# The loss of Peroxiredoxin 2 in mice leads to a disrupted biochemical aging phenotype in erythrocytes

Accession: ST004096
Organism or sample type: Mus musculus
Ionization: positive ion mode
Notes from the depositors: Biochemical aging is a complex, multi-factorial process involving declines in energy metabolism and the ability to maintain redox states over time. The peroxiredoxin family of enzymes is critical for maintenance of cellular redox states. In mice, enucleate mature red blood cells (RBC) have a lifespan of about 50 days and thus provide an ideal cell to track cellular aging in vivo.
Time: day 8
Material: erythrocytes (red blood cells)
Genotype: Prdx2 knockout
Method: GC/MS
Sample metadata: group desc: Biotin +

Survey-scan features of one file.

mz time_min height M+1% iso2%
258.2 8.15 2.6e5 23 10
72.1 8.15 1.7e5 - -
154.4 8.15 1.3e5 - -
58.1 8.15 1.0e5 - -
84.1 8.15 7.2e4 - -
205.7 8.16 7.3e4 - -
231.2 8.17 1.0e5 - -
140.1 8.17 9.6e4 - -
119.1 8.17 6.2e4 - -
188.1 8.18 6.2e4 - -
206.3 8.19 8.9e4 - -
66.2 8.19 7.4e4 - -
132.8 8.20 6.9e4 - -
314.3 8.22 1.1e5 - -
96.1 8.22 6.6e4 - -
131.1 8.23 7.2e4 - -
193.2 8.25 6.4e4 - -
72.2 8.27 8.8e4 - -
146.6 8.27 1.4e5 - -
96.2 8.28 5.9e4 - -
221.2 8.29 1.3e5 - -
281.0 8.29 1.2e5 - -
72.6 8.29 2.3e5 - -
71.6 8.29 5.9e4 - -
263.3 8.30 9.5e4 - -
281.1 8.30 1.2e5 - -
193.0 8.30 5.8e4 - -
299.2 8.31 6.1e4 25 -
133.2 8.31 6.0e4 - -
59.1 8.31 5.9e4 - -
74.4 8.33 7.4e4 - -
209.1 8.33 9.0e4 24 -
146.6 8.34 1.6e5 - -
206.2 8.34 7.8e4 - -
190.9 8.38 7.5e4 - -
96.1 8.38 6.6e4 - -
149.1 8.38 6.5e4 - -
115.2 8.39 2.5e5 - -
100.1 8.39 1.4e5 - -
143.1 8.39 1.2e5 - -
329.3 8.39 7.9e4 - -
193.0 8.39 7.7e4 - -
114.3 8.39 7.4e4 - -
205.1 8.39 6.7e4 - -
292.2 8.39 6.2e4 - -
117.2 8.39 6.2e4 - -
116.1 8.39 5.8e4 - -
74.3 8.39 8.6e4 - -
72.0 8.39 6.1e4 - -
133.1 8.39 9.2e4 - -
299.2 8.39 7.9e4 - -
205.3 8.43 6.7e4 - -
74.1 8.45 8.7e4 - -
72.3 8.45 7.8e4 - -
206.3 8.47 8.4e4 - -
260.2 8.48 1.4e5 - -
72.5 8.48 1.3e5 - -
76.1 8.48 6.9e4 - -
280.7 8.49 6.1e4 - -
133.1 8.50 5.9e4 - -
147.3 8.51 2.5e5 - -
132.9 8.51 6.2e4 - -
299.3 8.52 8.6e4 - -
96.2 8.54 8.7e4 - -
146.5 8.56 8.5e4 - -
84.2 8.57 9.1e4 - -
72.1 8.58 7.8e4 - -
206.6 8.59 1.3e5 - -
221.1 8.60 6.4e4 - -
74.2 8.60 5.8e4 - -
96.1 8.61 7.2e4 - -
148.1 8.63 1.1e5 - -
95.8 8.64 7.3e4 - -
69.3 8.66 5.7e4 - -
369.2 8.66 1.8e5 35 -
72.3 8.66 9.3e4 - -
299.3 8.67 1.3e5 32 27
217.1 8.67 9.6e4 24 12
191.1 8.67 1.1e5 - -
133.0 8.67 8.9e4 - -
225.1 8.67 6.9e4 - -
76.2 8.68 6.4e4 - -
145.9 8.68 7.1e4 - -
211.0 8.68 1.6e5 15 -
132.4 8.69 5.9e4 - -
72.2 8.69 1.5e5 - -
283.2 8.70 6.8e4 29 -
129.2 8.70 8.5e4 - -
193.1 8.71 6.8e4 - -
75.8 8.72 7.5e4 - -
205.8 8.73 5.8e4 - -
209.3 8.75 6.1e4 - -
74.1 8.76 7.5e4 - -
191.1 8.77 6.7e4 - -
216.4 8.79 6.4e4 - -
102.1 8.79 1.5e5 - -
218.2 8.79 8.9e4 - -
59.1 8.79 8.5e4 - -
146.1 8.79 7.2e4 - -
74.1 8.80 2.2e5 - -
